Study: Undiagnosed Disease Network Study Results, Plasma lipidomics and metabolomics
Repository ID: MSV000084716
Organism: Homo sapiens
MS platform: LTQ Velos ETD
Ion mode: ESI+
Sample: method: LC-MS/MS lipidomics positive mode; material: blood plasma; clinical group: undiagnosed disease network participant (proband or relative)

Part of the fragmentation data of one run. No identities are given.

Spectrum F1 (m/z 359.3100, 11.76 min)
227.9243 2, 229.9227 4, 267.9681 14, 269.9657 29
300.8451 8, 318.8560 100, 319.8582 6, 328.8516 50
329.8515 3

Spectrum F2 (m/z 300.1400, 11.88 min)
83.1044 28, 158.9865 19, 168.9002 40, 171.9853 14
208.0954 13, 239.9854 11, 244.1537 23, 254.1755 100
256.1790 10, 257.1238 11, 259.2942 21, 270.2661 38
272.0777 21, 286.3540 32

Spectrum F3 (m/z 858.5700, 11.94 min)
432.1734 21, 663.3497 21, 670.5297 22, 702.2874 17
722.2327 35, 756.3631 20, 773.1301 100, 773.8314 58
802.2233 33, 822.3651 25, 823.3272 27, 839.5322 17
840.6298 69, 841.6241 17

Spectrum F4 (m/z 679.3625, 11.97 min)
483.1695 8, 488.6654 10, 507.1873 12, 549.3896 10
567.2034 9, 594.1584 11, 618.6329 9, 619.3387 27
620.6608 11, 621.3270 29, 623.3756 11, 643.3541 33
661.3410 100, 662.4224 65

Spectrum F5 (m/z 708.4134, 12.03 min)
184.2126 8, 331.3365 2, 357.0480 2, 453.0687 3
466.2014 3, 509.1733 2, 565.1730 3, 621.3186 100
622.3875 11, 623.4907 3, 650.2067 6, 673.5998 2
690.2919 5, 691.5612 11

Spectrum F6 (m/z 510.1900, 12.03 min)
223.0519 46, 224.0553 14, 237.0793 100, 238.0799 34
239.0759 77, 241.0621 5, 279.1143 12, 280.1180 5
297.1253 5, 313.0951 4, 397.0595 6, 453.1224 24
454.1256 17, 510.1877 24

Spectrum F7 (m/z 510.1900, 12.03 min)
223.0057 3, 237.0393 18, 238.0564 8, 239.0315 18
279.1192 2, 313.0932 3, 453.0796 23, 454.0663 9
460.2677 6, 461.0905 100

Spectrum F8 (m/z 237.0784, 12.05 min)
89.0349 14, 104.0488 81, 123.0048 4, 127.0177 19
161.9376 8, 171.1139 10, 171.9456 7, 179.0888 13
191.2226 17, 209.2477 6, 214.0807 16, 218.1314 27
219.1929 100, 225.0989 10

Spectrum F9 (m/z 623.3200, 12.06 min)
147.1168 5, 148.1202 3, 189.1642 2, 244.9977 5
295.1099 3, 296.1129 2, 321.0285 2, 377.0915 5
378.0944 5, 433.1543 30, 434.1574 48, 435.1596 11
566.2501 2, 623.3174 100

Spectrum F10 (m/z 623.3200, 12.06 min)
272.2188 8, 336.2306 10, 377.0832 13, 378.0876 12
433.1753 67, 434.1628 100, 435.1849 17, 454.1080 8
509.2531 8, 510.2079 31, 511.2115 32, 566.2705 44
567.2396 68, 623.3174 32

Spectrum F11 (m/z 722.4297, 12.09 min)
291.1937 15, 301.3015 18, 579.4243 12, 586.2661 19
635.1168 13, 637.2113 32, 659.3449 16, 662.4921 14
664.0349 20, 676.6299 13, 687.6528 13, 703.6235 19
704.5997 37, 705.4489 100

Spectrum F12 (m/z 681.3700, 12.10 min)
171.0191 7, 256.1633 6, 330.2560 5, 433.2118 7
511.3469 5, 566.0842 5, 596.2917 11, 617.9834 10
621.3414 53, 622.2750 100, 623.4682 14, 663.3342 20
664.1408 5, 672.5580 8

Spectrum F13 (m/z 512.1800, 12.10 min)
237.0792 41, 238.0799 30, 239.0757 100, 240.0767 23
241.0724 24

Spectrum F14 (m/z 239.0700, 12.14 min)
104.0147 3, 132.9662 19, 135.0520 6, 151.9190 6
175.0142 31, 178.9835 9, 180.1582 13, 181.0928 7
183.1363 3, 193.1851 30, 195.2362 24, 203.2268 31
207.8445 5, 221.1805 100

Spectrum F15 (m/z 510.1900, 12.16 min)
163.0604 2, 223.0523 4, 224.0556 2, 237.0793 100
238.0798 32, 239.0757 79, 311.0991 3, 313.0958 5
454.1252 2, 510.1891 5

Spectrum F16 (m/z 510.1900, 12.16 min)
237.0008 15, 237.9780 7, 239.0044 15, 313.1497 2
453.0418 3, 454.0852 4, 460.2391 8, 461.0465 100

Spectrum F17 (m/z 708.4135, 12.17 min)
332.8111 8, 494.1796 6, 556.6826 8, 572.3975 11
592.4158 8, 620.6299 17, 621.3325 100, 622.6352 16
623.4269 6, 641.4346 10, 648.3168 13, 669.4189 10
681.2902 7, 691.5511 17

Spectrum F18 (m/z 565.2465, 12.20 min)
104.1068 100, 105.1098 5, 124.9996 4, 159.0800 4
184.0732 22, 215.1431 14, 223.0518 25, 271.2056 15
279.1142 20, 335.1773 8, 397.0587 4, 453.1221 22
509.1848 35, 565.2481 16

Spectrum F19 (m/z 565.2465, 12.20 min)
215.1434 5, 241.1377 4, 271.1278 10, 279.0708 6
335.1129 20, 453.0934 7, 509.1143 100, 547.3608 4

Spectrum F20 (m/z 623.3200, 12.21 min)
147.1169 5, 148.1201 3, 244.9972 5, 295.1087 2
296.1110 2, 321.0285 2, 377.0915 4, 378.0945 5
433.1539 29, 434.1570 45, 435.1592 11, 510.1881 2
511.1942 2, 623.3173 100

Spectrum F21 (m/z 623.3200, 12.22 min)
271.1307 7, 272.1710 11, 273.1809 6, 279.0637 5
335.1376 8, 336.1349 11, 337.1315 9, 433.0899 17
434.0906 23, 510.1253 26, 511.1394 35, 565.2662 5
566.2596 32, 567.1960 100

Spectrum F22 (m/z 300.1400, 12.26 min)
167.0418 16, 202.1410 13, 212.1114 12, 215.2323 17
223.1945 18, 240.1757 14, 241.2575 14, 244.0481 27
252.2230 17, 254.2323 10, 264.9260 52, 282.2138 61
283.1377 100, 284.8867 16

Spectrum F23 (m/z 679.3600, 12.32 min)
344.2071 9, 509.2292 7, 547.1717 8, 549.0492 11
590.0784 8, 594.1472 19, 619.4048 25, 620.3962 11
621.4632 17, 623.4609 24, 627.1608 8, 643.6793 11
661.3583 100, 662.4162 71

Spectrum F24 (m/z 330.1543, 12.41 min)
145.0554 7, 165.1509 7, 186.0688 53, 187.1266 10
207.0154 100, 254.0706 6, 268.2198 23, 269.2036 10
271.2861 8, 272.1808 18, 287.1579 6, 311.2491 9
312.2684 17, 313.1335 27

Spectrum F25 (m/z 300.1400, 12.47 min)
106.1090 9, 157.1581 12, 183.1116 14, 195.9223 11
202.0852 9, 239.1869 26, 244.1886 17, 254.1705 30
258.1590 19, 264.1496 15, 265.2197 10, 282.1875 100
283.2415 67, 291.1707 26

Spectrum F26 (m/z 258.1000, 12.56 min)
147.9173 13, 168.1602 6, 184.0110 8, 186.0986 10
189.8349 10, 197.1785 5, 198.9465 65, 216.1130 23
219.2604 4, 223.1663 14, 227.7750 4, 239.2441 19
240.0789 88, 241.0288 100

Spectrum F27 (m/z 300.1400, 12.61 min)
99.9549 10, 113.0081 8, 153.0088 14, 167.9913 21
175.0556 17, 221.2681 10, 231.1494 18, 240.1200 31
244.0845 14, 255.1733 14, 264.1584 14, 268.2743 14
282.1816 38, 283.1431 100

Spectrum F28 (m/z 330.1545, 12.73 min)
144.8630 15, 185.9789 30, 207.0475 100, 256.1622 5
268.1781 29, 270.2292 9, 271.3348 5, 272.1444 21
288.1240 5, 295.0797 4, 302.6979 5, 311.3080 9
312.2510 18, 313.2200 25

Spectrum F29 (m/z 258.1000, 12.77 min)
113.8401 4, 137.1491 6, 153.1613 5, 173.0718 6
191.0450 5, 199.0670 36, 201.2104 8, 202.0239 5
213.1498 13, 216.1778 25, 223.0259 6, 226.1947 4
239.1222 31, 241.2225 100

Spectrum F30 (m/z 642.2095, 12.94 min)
149.0446 6, 221.0844 5, 223.0632 18, 225.0429 5
237.0791 49, 266.9975 8, 281.0510 25, 285.0099 21
299.0610 17, 341.0169 18, 355.0698 100, 359.0276 14
371.1020 6, 429.0865 7
